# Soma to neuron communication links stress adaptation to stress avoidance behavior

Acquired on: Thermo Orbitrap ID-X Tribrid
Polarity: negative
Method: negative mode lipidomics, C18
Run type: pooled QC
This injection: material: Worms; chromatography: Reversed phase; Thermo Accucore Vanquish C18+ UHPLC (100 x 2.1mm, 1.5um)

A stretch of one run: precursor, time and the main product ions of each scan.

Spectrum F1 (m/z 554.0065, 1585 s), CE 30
61.9884 304
68.0145 204
143.9909 999
205.8829 193

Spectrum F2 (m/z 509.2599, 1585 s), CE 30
71.1595 231
72.3062 211
90.1090 196
103.4746 190
141.0168 999

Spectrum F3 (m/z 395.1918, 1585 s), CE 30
52.9917 897
315.0322 915
364.3116 999
392.9844 897

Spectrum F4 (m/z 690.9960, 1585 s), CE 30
113.0052 839
141.0168 991
144.1513 824
407.3427 999
660.1110 878

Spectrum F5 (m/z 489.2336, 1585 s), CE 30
94.9812 862
158.9762 999
299.8136 883
322.1033 830
350.4307 876

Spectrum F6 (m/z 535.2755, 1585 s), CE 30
62.0208 687
100.9337 999
151.8985 612
158.9763 869
175.9901 824
198.0526 850
473.5247 742

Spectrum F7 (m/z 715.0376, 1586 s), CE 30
141.0169 999
154.2578 196
206.3607 175
223.0204 311
247.6786 166
459.4712 194

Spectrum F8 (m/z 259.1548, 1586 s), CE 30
59.0138 999
87.0090 908
93.0044 363
94.9246 313
97.0662 401
99.0454 332
101.1018 413
194.9354 309
259.1532 574

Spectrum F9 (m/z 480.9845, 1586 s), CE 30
53.5528 508
61.9884 891
95.3422 607
103.8117 459
141.0174 699
234.9759 999

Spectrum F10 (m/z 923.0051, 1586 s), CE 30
109.7967 999
152.6952 799
180.4661 802
236.9306 923
478.6841 880
585.5790 869

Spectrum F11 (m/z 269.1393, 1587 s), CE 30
127.0757 999

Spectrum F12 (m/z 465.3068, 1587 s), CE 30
55.4988 897
61.9884 999
112.0517 767
366.3584 860
